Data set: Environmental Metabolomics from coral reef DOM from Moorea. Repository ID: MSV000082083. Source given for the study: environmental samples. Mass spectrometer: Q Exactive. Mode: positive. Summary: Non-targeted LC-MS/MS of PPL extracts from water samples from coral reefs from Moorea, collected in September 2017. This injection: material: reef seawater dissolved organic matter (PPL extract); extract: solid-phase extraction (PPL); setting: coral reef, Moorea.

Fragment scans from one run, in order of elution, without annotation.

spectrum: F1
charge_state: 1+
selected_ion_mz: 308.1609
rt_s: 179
mz_array: [120.0810, 161.0924, 144.0658, 84.0447, 291.1341, 308.1574, 191.1181, 165.1026, 131.0492]
intensity_array: [100, 54, 51, 11, 9, 9, 8, 6, 4]

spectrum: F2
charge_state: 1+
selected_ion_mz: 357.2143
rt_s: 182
mz_array: [155.0818, 127.0868, 86.0967, 240.1712, 268.1659, 183.1498, 203.1393, 357.2147]
intensity_array: [100, 84, 35, 16, 15, 5, 5, 5]

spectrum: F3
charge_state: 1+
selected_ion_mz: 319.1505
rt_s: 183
mz_array: [301.1398, 98.0602, 144.0658, 84.0446, 129.0184, 241.1188, 269.1138, 255.0982, 116.0708, 185.0813, 176.0919, 127.0869, 227.1034, 128.0902]
intensity_array: [100, 78, 45, 43, 30, 29, 24, 21, 20, 15, 13, 9, 8, 8]

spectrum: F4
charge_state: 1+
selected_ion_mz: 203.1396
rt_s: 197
mz_array: [86.0967, 146.1178, 143.1182, 203.1399, 171.1127]
intensity_array: [100, 69, 65, 4, 3]

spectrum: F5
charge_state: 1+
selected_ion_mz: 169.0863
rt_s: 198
mz_array: [111.0442, 169.0862, 109.0286, 109.0650, 123.0806, 151.0756, 141.0549, 81.0338, 95.0493, 97.0285, 81.0701, 83.0494, 126.0314]
intensity_array: [100, 62, 22, 17, 9, 9, 9, 9, 6, 6, 4, 3, 3]

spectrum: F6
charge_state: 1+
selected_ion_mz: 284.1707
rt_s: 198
mz_array: [117.0548, 267.1441, 89.0599, 133.0861, 161.0811]
intensity_array: [100, 20, 18, 16, 6]

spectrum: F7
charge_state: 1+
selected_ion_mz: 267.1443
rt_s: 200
mz_array: [117.0548, 89.0599, 133.0862]
intensity_array: [100, 18, 13]

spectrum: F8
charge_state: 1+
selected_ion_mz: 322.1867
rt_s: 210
mz_array: [322.1869, 262.1652, 170.1179, 158.1179, 104.0708, 230.1394, 126.0916, 218.1392, 256.1545, 138.0917, 140.1072, 202.1445, 81.0702, 198.1130]
intensity_array: [100, 67, 49, 47, 47, 37, 26, 15, 7, 6, 6, 6, 6, 6]

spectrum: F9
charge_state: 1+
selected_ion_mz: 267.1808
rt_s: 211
mz_array: [89.0599, 133.0862, 99.0807, 267.1808, 151.0968, 81.0702, 249.1705, 87.0444, 117.0912]
intensity_array: [100, 81, 48, 34, 28, 13, 8, 7, 4]

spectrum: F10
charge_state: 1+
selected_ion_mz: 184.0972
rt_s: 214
mz_array: [110.0602, 184.0971, 152.0709, 124.0759, 96.0810, 142.0501, 166.0856, 106.0653, 107.0492, 156.1021, 134.0602, 79.0545]
intensity_array: [100, 76, 70, 63, 7, 7, 6, 6, 5, 5, 5, 3]

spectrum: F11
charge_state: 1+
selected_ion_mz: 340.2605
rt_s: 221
mz_array: [322.2494, 340.2603, 209.1653, 114.0916, 96.0809, 227.1759, 113.1075, 226.1919]
intensity_array: [100, 88, 58, 25, 25, 24, 12, 6]

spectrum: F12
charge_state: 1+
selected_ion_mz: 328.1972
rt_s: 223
mz_array: [117.0548, 89.0599, 133.0862, 311.1705, 161.0813, 177.1125]
intensity_array: [100, 26, 15, 14, 7, 5]

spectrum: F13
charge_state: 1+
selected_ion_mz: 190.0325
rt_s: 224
mz_array: [137.0058, 190.0326, 162.0375, 109.0107, 135.0263, 172.0215, 135.9983, 163.0214, 162.0011]
intensity_array: [100, 42, 35, 21, 12, 8, 8, 6, 4]

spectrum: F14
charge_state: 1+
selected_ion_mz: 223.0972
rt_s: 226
mz_array: [223.0968, 163.0757, 111.0442, 205.0862, 191.0703, 135.0806, 153.0913, 195.1017, 136.0886, 177.0912, 149.0238, 113.0598, 145.0655, 121.0649]
intensity_array: [100, 33, 26, 24, 23, 23, 22, 17, 14, 14, 11, 9, 7, 7]

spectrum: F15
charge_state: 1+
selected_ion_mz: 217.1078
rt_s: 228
mz_array: [111.0443, 129.0548, 217.1073, 115.0755, 83.0494, 143.0706, 101.0600, 97.0649, 161.0814, 123.0806, 139.0756, 157.0865, 167.0710, 147.0658]
intensity_array: [100, 47, 31, 29, 26, 16, 10, 9, 9, 6, 5, 4, 4, 4]

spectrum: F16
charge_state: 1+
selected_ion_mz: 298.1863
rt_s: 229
mz_array: [99.0443, 87.0443, 89.0599, 281.1597, 131.0706, 161.0813, 117.0548, 249.1336, 133.0863, 175.0964]
intensity_array: [100, 31, 21, 20, 18, 14, 14, 13, 10, 4]

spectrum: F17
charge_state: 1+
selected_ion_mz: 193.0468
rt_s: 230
mz_array: [88.0218, 122.0095, 176.0202]
intensity_array: [100, 68, 18]

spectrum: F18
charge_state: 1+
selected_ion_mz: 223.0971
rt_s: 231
mz_array: [223.0967, 111.0442, 163.0758, 163.0394, 151.0393, 149.0238, 191.0706, 191.0343, 209.0449, 177.0549, 135.0806, 149.0599, 195.1015, 177.0914]
intensity_array: [100, 37, 16, 15, 14, 14, 12, 11, 8, 8, 7, 7, 6, 6]

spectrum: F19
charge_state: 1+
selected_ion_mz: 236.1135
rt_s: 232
mz_array: [159.0655, 204.1023, 222.0398, 117.0548, 186.1037, 193.1210, 176.1072]
intensity_array: [100, 45, 11, 4, 3, 3, 3]

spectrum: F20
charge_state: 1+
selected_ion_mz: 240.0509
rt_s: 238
mz_array: [184.0244, 226.0352, 240.0507, 148.0031]
intensity_array: [100, 48, 41, 6]

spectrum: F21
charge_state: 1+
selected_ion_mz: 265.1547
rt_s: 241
mz_array: [105.0700, 122.0966, 248.1284, 84.0446, 265.1560, 144.0657, 205.1356, 215.0847, 233.0951]
intensity_array: [100, 58, 44, 23, 15, 10, 5, 5, 4]

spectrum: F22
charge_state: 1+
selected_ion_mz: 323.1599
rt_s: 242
mz_array: [144.0658, 121.0650, 204.1022, 263.1394, 84.0446, 138.0917, 323.1560, 186.0766, 291.1339, 221.1296, 249.1246, 264.1233, 203.1200, 281.1503]
intensity_array: [100, 90, 55, 34, 22, 20, 13, 12, 10, 8, 6, 5, 5, 4]

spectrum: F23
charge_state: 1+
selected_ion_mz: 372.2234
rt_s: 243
mz_array: [117.0548, 89.0599, 133.0861, 161.0812, 355.1971, 177.1124]
intensity_array: [100, 30, 21, 10, 10, 5]

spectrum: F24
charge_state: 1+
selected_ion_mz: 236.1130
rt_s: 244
mz_array: [204.1024, 159.0656, 218.0815, 176.1068, 161.0837, 218.0460, 222.0764, 117.0550]
intensity_array: [100, 100, 8, 7, 6, 4, 4, 4]

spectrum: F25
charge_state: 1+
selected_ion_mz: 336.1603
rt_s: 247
mz_array: [107.0493, 213.0914, 119.0494, 313.0649, 230.1180, 269.0753, 91.0543, 129.0185, 136.0759]
intensity_array: [100, 82, 25, 14, 10, 8, 4, 3, 3]

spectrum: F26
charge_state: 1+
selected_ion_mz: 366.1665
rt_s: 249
mz_array: [162.0763, 120.0810, 102.0551, 177.1025, 205.0976, 88.0396, 130.0501, 334.1284]
intensity_array: [100, 98, 78, 75, 7, 7, 4, 4]

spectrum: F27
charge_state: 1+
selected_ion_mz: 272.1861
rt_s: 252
mz_array: [272.1858, 104.0708, 240.1597, 93.0700, 119.0858, 133.1014, 151.1119, 164.0777, 163.0728, 91.0543, 254.1755]
intensity_array: [100, 81, 12, 9, 6, 5, 4, 3, 3, 2, 2]

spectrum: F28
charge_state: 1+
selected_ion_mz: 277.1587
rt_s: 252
mz_array: [164.0742, 86.0967, 104.0530, 147.0477, 277.1581, 169.1336]
intensity_array: [100, 82, 31, 28, 17, 10]

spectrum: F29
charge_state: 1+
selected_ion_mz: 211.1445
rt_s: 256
mz_array: [211.1445, 168.1386, 194.1179, 93.0701, 133.1014, 151.1120, 110.0966, 107.0856, 109.0650, 109.1012, 152.1073, 150.1283, 176.1070, 193.1348]
intensity_array: [100, 51, 24, 16, 16, 15, 4, 3, 2, 2, 2, 2, 2, 2]

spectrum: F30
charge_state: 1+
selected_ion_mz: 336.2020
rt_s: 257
mz_array: [336.2018, 276.1808, 172.1336, 184.1336, 104.0708, 244.1548, 140.1073, 232.1549, 240.1596, 95.0857, 270.1695, 102.0552, 318.1917, 152.1075]
intensity_array: [100, 66, 55, 52, 48, 37, 22, 16, 11, 10, 6, 6, 5, 5]

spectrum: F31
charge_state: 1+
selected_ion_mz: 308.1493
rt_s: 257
mz_array: [290.1389, 308.1492, 230.1180, 276.1234, 262.1440, 258.1128, 285.0704, 202.1232]
intensity_array: [100, 65, 30, 13, 11, 5, 4, 3]

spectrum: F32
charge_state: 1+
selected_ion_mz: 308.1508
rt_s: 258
mz_array: [290.1388, 308.1494, 230.1180, 276.1231, 262.1445, 258.1115, 216.1024, 285.0705, 244.0970, 202.1224]
intensity_array: [100, 71, 28, 14, 11, 5, 5, 4, 4, 3]

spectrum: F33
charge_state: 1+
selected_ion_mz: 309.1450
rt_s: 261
mz_array: [120.0810, 180.1022, 249.1239, 102.0551, 175.0871, 200.0710, 130.0654, 260.0922, 235.1085, 291.1428, 309.1478, 121.0650, 163.0757, 277.1193]
intensity_array: [100, 81, 36, 34, 19, 19, 12, 11, 11, 11, 10, 7, 7, 6]

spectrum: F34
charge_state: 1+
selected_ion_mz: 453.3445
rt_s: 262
mz_array: [453.3441, 435.3336, 209.1652, 322.2491, 114.0915, 96.0809, 226.1918, 228.1597, 113.1075, 340.2603, 227.1759, 339.2763, 208.1811, 321.2651]
intensity_array: [100, 72, 39, 37, 32, 13, 11, 10, 7, 6, 5, 4, 3, 3]

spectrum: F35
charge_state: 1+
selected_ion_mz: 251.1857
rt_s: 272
mz_array: [117.0912, 251.1860, 175.1332, 99.0806, 135.1017]
intensity_array: [100, 15, 12, 6, 3]

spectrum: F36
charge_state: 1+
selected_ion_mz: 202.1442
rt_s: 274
mz_array: [167.1070, 149.0964, 107.0857, 121.1013, 185.1175, 109.0649, 139.1120, 131.0859, 105.0700]
intensity_array: [100, 37, 32, 14, 11, 9, 5, 3, 3]

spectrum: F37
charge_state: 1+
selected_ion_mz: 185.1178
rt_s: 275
mz_array: [107.0858, 149.0965, 167.1070, 121.1014, 109.0650, 84.9600, 139.1121, 93.0701, 125.0599, 105.0701, 79.0545, 81.0702, 125.0965, 171.0659]
intensity_array: [100, 74, 67, 46, 32, 30, 13, 13, 12, 12, 12, 12, 9, 9]

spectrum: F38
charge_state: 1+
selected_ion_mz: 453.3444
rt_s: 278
mz_array: [453.3442, 435.3336, 209.1652, 100.1122, 210.1491, 226.1917, 336.2284, 182.1542, 326.2804, 139.0867, 128.0707, 83.0858, 228.1597, 111.0441]
intensity_array: [100, 34, 30, 30, 25, 11, 9, 9, 5, 4, 3, 2, 2, 2]

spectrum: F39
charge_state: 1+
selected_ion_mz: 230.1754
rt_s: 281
mz_array: [174.1126, 230.1752, 130.1227, 112.1121]
intensity_array: [100, 35, 34, 30]

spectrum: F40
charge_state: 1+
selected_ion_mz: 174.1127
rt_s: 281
mz_array: [174.1130, 130.1229, 112.1123, 95.0857, 84.0810]
intensity_array: [100, 68, 31, 5, 4]

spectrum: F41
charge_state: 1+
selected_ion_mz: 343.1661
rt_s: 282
mz_array: [120.0810, 196.0971, 136.0759, 179.0705, 137.0600, 343.1653, 119.0494, 147.0439, 283.1443]
intensity_array: [100, 55, 30, 27, 9, 5, 4, 4, 3]

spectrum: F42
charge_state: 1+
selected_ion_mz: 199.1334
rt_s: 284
mz_array: [85.0650, 151.1120, 199.1331, 97.0649, 109.0650, 107.0857, 81.0702, 93.0700, 111.0806, 153.1277, 95.0856, 135.1170, 139.1119, 115.0755]
intensity_array: [100, 95, 62, 47, 31, 29, 28, 23, 20, 20, 18, 17, 16, 16]

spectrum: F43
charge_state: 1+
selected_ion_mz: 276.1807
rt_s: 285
mz_array: [104.0707, 276.1803, 199.1330, 140.1071, 172.1335, 95.0858]
intensity_array: [100, 70, 12, 6, 4, 4]

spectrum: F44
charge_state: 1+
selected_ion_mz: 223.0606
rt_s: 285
mz_array: [223.0605, 163.0392, 191.0341, 164.0469, 191.0830, 163.0884, 135.0442, 163.1113, 177.0913, 205.1227, 205.0865, 149.0235, 107.0857, 181.0496]
intensity_array: [100, 13, 11, 11, 6, 3, 3, 2, 1, 1, 1, 1, 1, 1]

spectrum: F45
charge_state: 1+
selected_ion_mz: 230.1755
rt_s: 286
mz_array: [174.1128, 230.1750, 130.1230, 112.1123, 213.1120]
intensity_array: [100, 36, 35, 28, 5]

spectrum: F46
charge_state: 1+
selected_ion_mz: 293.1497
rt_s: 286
mz_array: [188.1072, 105.0700, 122.0966, 130.0501, 233.1289, 205.1339, 84.0446, 234.1128, 187.1234, 247.1444, 251.1393, 293.1501, 172.0607, 275.1394]
intensity_array: [100, 81, 67, 63, 30, 26, 24, 18, 14, 13, 12, 9, 8, 7]

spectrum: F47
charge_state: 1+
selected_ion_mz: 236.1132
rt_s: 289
mz_array: [159.0655, 204.1023, 117.0547, 176.0713]
intensity_array: [100, 32, 4, 3]

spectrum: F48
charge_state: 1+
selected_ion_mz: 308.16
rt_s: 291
mz_array: [272.1860, 104.0708, 308.1606, 133.1014, 93.0701]
intensity_array: [100, 59, 12, 4, 4]

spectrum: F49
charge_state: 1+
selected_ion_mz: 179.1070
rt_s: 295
mz_array: [179.1068, 133.1014, 161.0963, 107.0855, 105.0702, 119.0857, 93.0700, 151.0752, 133.0650, 91.0544, 137.0599, 161.0600, 97.9914, 95.0495]
intensity_array: [100, 54, 29, 22, 18, 16, 9, 8, 7, 7, 4, 4, 4, 4]

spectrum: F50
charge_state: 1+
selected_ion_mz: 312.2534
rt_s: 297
mz_array: [186.1492, 276.2324, 294.2429, 168.1387, 312.2520, 138.1278]
intensity_array: [100, 52, 49, 21, 21, 4]

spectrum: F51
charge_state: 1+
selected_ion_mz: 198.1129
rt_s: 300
mz_array: [124.0759, 198.1124, 138.0915, 166.0866]
intensity_array: [100, 38, 17, 13]

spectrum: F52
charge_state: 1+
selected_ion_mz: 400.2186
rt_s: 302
mz_array: [117.0548, 161.0810, 365.1628, 347.1492, 301.1434, 319.1172, 319.1544, 101.0598, 365.1231]
intensity_array: [100, 12, 8, 5, 4, 4, 4, 4, 3]

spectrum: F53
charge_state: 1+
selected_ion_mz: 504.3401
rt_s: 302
mz_array: [89.0599, 133.0861, 99.0807, 487.3116, 177.1128, 87.0443, 187.1332, 283.1754, 81.0701, 107.0704, 447.3480, 143.1064]
intensity_array: [100, 40, 27, 26, 23, 19, 13, 12, 9, 8, 5, 5]

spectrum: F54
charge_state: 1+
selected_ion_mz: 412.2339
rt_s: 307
mz_array: [412.2345, 308.1856, 276.1596, 377.1625, 395.1748, 331.1555, 359.1474, 349.1654, 285.1488, 313.1447, 244.1336, 377.1227, 303.1586, 243.1394]
intensity_array: [100, 96, 47, 12, 10, 8, 6, 6, 5, 5, 5, 4, 4, 3]

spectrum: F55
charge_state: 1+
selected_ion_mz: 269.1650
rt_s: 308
mz_array: [252.1386, 105.0701, 148.0759, 269.1659, 122.0966]
intensity_array: [100, 31, 10, 9, 6]

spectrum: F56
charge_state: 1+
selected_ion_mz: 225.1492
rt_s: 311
mz_array: [85.0287, 207.1383, 123.1170, 225.1487, 99.0443, 107.0858, 123.0805, 151.0756, 167.1068, 121.1014, 163.0729, 137.1327, 95.0856, 125.0960]
intensity_array: [100, 97, 67, 29, 18, 15, 14, 12, 12, 12, 9, 9, 9, 9]

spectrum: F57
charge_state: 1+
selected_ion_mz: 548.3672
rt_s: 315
mz_array: [89.0599, 133.0862, 99.0806, 143.1070, 177.1125, 87.0443, 187.1332, 81.0702, 531.3386, 231.1595, 195.1231, 151.0968, 337.2231, 131.0706]
intensity_array: [100, 82, 31, 23, 18, 18, 15, 15, 14, 8, 5, 5, 4, 4]

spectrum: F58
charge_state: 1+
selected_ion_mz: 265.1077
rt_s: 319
mz_array: [149.0236, 207.0653, 265.1072, 161.0600, 189.0550]
intensity_array: [100, 29, 27, 6, 4]

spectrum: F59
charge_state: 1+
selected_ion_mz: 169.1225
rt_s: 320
mz_array: [151.1121, 133.1014, 93.0701, 169.1226, 85.0650, 107.0858, 81.0702, 109.1013, 109.0650, 123.1169, 105.0702, 123.0806, 95.0493, 111.0804]
intensity_array: [100, 94, 70, 62, 60, 58, 17, 13, 12, 11, 10, 9, 8, 7]

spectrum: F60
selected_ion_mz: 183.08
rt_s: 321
mz_array: [98.9844, 127.0157, 155.0471, 113.9639, 123.0806, 123.0444, 165.0550]
intensity_array: [100, 41, 12, 8, 5, 5, 4]

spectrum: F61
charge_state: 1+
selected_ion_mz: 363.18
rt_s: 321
mz_array: [113.0599, 135.0477, 319.1655, 161.0633, 345.1759, 327.1615, 279.1340, 261.1237, 301.1545, 345.1347, 75.0266, 229.1223]
intensity_array: [100, 71, 8, 7, 6, 5, 5, 4, 4, 4, 4, 3]

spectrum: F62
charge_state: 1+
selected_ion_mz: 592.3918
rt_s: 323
mz_array: [89.0599, 133.0862, 99.0806, 143.1069, 177.1125, 87.0443, 81.0701, 187.1331, 575.3648, 231.1593, 131.0705, 239.1494, 195.1230, 151.0967]
intensity_array: [100, 75, 26, 18, 17, 17, 14, 13, 10, 5, 4, 4, 4, 3]

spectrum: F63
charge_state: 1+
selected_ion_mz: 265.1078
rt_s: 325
mz_array: [149.0237, 207.0657, 265.1073, 161.0599, 189.0546]
intensity_array: [100, 40, 19, 4, 3]

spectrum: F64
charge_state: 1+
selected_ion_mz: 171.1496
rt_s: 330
mz_array: [171.1494, 89.0711, 83.0858]
intensity_array: [100, 77, 13]

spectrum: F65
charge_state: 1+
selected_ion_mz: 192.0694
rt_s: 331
mz_array: [160.0431, 119.0495, 106.0321, 192.0684, 146.0607, 128.0198, 132.0888]
intensity_array: [100, 44, 17, 12, 5, 4, 3]

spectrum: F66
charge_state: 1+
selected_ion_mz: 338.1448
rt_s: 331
mz_array: [101.0599, 129.0185, 185.0813, 203.0916, 143.0343, 99.0442]
intensity_array: [100, 15, 15, 5, 3, 3]

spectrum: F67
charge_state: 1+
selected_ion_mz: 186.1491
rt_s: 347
mz_array: [137.0963, 186.1492, 95.0857, 109.1014, 119.0857, 154.1229, 91.0544, 93.0700, 134.0966, 136.1124, 112.1122, 81.0701, 100.0760, 109.0650]
intensity_array: [100, 99, 83, 82, 54, 35, 27, 24, 15, 9, 6, 6, 6, 4]

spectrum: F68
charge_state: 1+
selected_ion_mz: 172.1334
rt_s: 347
mz_array: [109.1014, 155.1069, 119.0857, 95.0857, 137.0964, 83.0858, 81.0702, 111.0806, 91.0545]
intensity_array: [100, 13, 8, 6, 6, 5, 5, 4, 4]

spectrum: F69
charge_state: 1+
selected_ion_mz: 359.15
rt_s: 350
mz_array: [359.1525, 225.1121, 81.0702, 95.0856, 145.1021, 133.1018, 109.0651, 189.0921, 99.0809, 79.0545, 207.0667, 193.0865, 131.0858, 121.1019]
intensity_array: [100, 47, 29, 8, 5, 5, 5, 4, 4, 4, 4, 4, 4, 4]

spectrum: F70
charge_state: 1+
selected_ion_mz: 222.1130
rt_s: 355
mz_array: [148.0758, 105.0701, 222.1125, 190.0860, 208.0980, 204.1026, 122.0968, 162.0906, 204.1389]
intensity_array: [100, 90, 37, 11, 10, 6, 4, 3, 3]

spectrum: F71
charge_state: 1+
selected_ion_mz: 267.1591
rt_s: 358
mz_array: [203.1434, 165.0915, 249.1488, 221.1539, 267.1578, 175.1484, 107.0858, 231.1391, 161.0965, 121.1014, 147.0804, 133.1013, 119.0855, 207.1022]
intensity_array: [100, 56, 51, 34, 27, 27, 24, 19, 19, 19, 19, 19, 17, 17]

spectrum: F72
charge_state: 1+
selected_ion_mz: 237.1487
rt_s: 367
mz_array: [237.1490, 159.1172, 181.0863, 163.0757, 177.1277, 219.1384, 137.0600, 121.0650, 135.0807, 109.0650, 131.0858, 99.0443, 93.0701, 139.0756]
intensity_array: [100, 27, 15, 9, 8, 8, 5, 5, 5, 4, 4, 3, 3, 3]

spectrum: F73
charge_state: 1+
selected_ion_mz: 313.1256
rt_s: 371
mz_array: [313.1259, 209.0790, 213.0738, 127.0367]
intensity_array: [100, 37, 20, 2]

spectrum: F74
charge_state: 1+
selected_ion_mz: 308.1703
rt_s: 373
mz_array: [101.0599, 119.0705, 87.0443, 155.0705, 173.0812, 205.1075, 187.0968, 191.0916, 105.0548, 259.1178, 291.1435]
intensity_array: [100, 91, 73, 46, 34, 32, 13, 6, 4, 4, 3]

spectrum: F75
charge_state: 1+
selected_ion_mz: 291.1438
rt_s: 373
mz_array: [101.0599, 87.0443, 119.0705, 155.0706, 173.0811, 205.1076, 105.0548, 187.0968]
intensity_array: [100, 83, 67, 21, 9, 4, 4, 3]

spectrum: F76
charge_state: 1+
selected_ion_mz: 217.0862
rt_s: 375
mz_array: [217.0864, 157.0651, 185.0600, 199.0757, 202.0627, 189.0912, 129.0700, 167.0493]
intensity_array: [100, 69, 66, 5, 5, 4, 3, 3]

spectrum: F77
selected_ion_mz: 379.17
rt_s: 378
mz_array: [379.1746, 361.1643, 315.1591, 213.1280, 333.1702, 301.1439, 255.1387, 329.1395, 259.1328, 283.1337, 215.1071, 119.0856, 199.1120, 157.1019]
intensity_array: [100, 36, 31, 28, 28, 27, 24, 23, 23, 23, 22, 20, 19, 18]

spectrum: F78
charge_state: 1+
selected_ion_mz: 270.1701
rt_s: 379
mz_array: [121.1014, 119.0858, 145.1016, 199.1332, 105.0702, 163.1120, 135.1171, 123.0806, 93.0701, 97.0650, 270.1681, 238.1444, 79.0546, 95.0857]
intensity_array: [100, 50, 32, 27, 25, 21, 19, 17, 17, 15, 13, 11, 9, 8]

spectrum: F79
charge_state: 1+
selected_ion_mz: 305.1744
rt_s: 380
mz_array: [211.1122, 213.1279, 159.0809, 305.1750, 195.1173, 209.1332, 227.1438, 157.1015, 255.1386, 131.0858, 287.1642, 237.1280, 185.1328, 143.0860]
intensity_array: [100, 78, 75, 70, 69, 65, 59, 50, 44, 40, 39, 35, 33, 32]

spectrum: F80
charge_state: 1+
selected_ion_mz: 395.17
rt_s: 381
mz_array: [395.1688, 377.1583, 271.1326, 317.1391, 345.1333, 299.1281, 331.1546, 257.1174, 229.1230, 275.1277, 299.1641, 171.1172, 289.1455, 215.1078]
intensity_array: [100, 28, 27, 26, 21, 20, 19, 18, 18, 18, 17, 17, 16, 16]

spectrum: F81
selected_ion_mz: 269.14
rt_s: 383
mz_array: [177.0914, 237.1127, 205.0864, 191.1070, 209.1174, 131.0858, 159.0808, 149.0965, 219.1023, 163.0758, 135.0807, 117.0701, 119.0857, 161.0963]
intensity_array: [100, 96, 87, 85, 56, 25, 25, 25, 16, 16, 15, 15, 12, 11]

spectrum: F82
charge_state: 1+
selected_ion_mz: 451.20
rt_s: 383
mz_array: [451.2006, 355.1566, 415.1737, 119.0862, 285.1477, 433.2269, 401.1589, 327.1605, 89.0599, 341.1762, 225.1293, 295.1330, 323.1278, 81.0701]
intensity_array: [100, 35, 34, 32, 31, 27, 21, 21, 20, 20, 19, 18, 18, 18]

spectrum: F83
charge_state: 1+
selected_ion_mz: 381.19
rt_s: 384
mz_array: [381.1918, 363.1807, 229.1230, 243.1028, 303.1231, 257.1180, 285.1487, 187.1118, 271.1333, 171.1172, 303.1601, 159.1172, 243.1388, 285.1126]
intensity_array: [100, 78, 70, 64, 62, 62, 54, 50, 48, 48, 47, 47, 46, 46]

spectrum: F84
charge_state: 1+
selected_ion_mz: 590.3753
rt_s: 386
mz_array: [89.0599, 133.0860, 87.0442, 99.0805, 177.1127, 99.0441, 117.0547, 143.1067, 81.0701, 86.0965, 185.1175, 187.1332, 131.0703, 231.1595]
intensity_array: [100, 86, 56, 18, 18, 13, 13, 12, 10, 9, 9, 8, 7, 4]

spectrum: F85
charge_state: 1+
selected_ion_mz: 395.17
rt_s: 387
mz_array: [395.1707, 299.1639, 317.1390, 271.1331, 229.1225, 239.1072, 377.1602, 257.1172, 363.1449, 215.1072, 299.1285, 119.0858, 285.1487, 173.0963]
intensity_array: [100, 32, 30, 26, 25, 24, 23, 23, 22, 22, 21, 20, 19, 19]

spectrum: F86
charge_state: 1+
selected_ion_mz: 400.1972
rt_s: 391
mz_array: [365.1600, 117.0546, 305.1381, 351.1446, 287.1281, 333.1329, 383.1717, 259.1330, 319.1541, 347.1496, 337.1649, 245.1178, 273.1126, 347.1801]
intensity_array: [100, 88, 83, 64, 62, 57, 51, 47, 42, 41, 41, 39, 36, 35]

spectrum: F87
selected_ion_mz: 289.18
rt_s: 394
mz_array: [211.1485, 229.1591, 239.1436, 271.1694, 197.1328, 257.1539, 169.1014, 196.1248, 289.1803, 213.1278, 115.0756, 187.1123, 161.0964, 183.1171]
intensity_array: [100, 61, 44, 28, 28, 21, 21, 17, 14, 12, 12, 11, 9, 9]

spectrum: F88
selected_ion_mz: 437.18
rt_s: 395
mz_array: [437.1797, 87.0441, 313.1433, 281.1169, 89.0597, 253.1236, 359.1486, 299.1284, 405.1540, 327.1226, 341.1756, 285.1133, 213.0909, 99.0440]
intensity_array: [100, 14, 13, 11, 10, 10, 10, 10, 10, 10, 9, 6, 6, 6]

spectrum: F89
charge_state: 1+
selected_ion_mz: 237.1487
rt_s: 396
mz_array: [237.1488, 159.1171, 181.0862, 219.1384, 163.0756, 177.1274, 137.0598, 121.0649, 135.0805, 131.0856, 109.0649, 139.0755, 93.0701, 99.0442]
intensity_array: [100, 22, 13, 8, 8, 8, 5, 4, 4, 3, 3, 3, 3, 3]

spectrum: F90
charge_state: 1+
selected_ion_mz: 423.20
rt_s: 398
mz_array: [423.2055, 405.1929, 327.1586, 299.1644, 211.1115, 215.1074, 391.1748, 345.1702, 84.0809, 345.1315, 285.1491, 267.1388, 271.1331, 157.1012]
intensity_array: [100, 44, 43, 36, 34, 32, 31, 31, 30, 29, 27, 27, 27, 27]

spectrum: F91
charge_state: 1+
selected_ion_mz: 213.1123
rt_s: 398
mz_array: [111.0806, 153.0912, 181.0862, 125.0963, 107.0857, 93.0701, 135.0807, 109.1015, 111.0444]
intensity_array: [100, 63, 32, 9, 7, 6, 6, 4, 3]
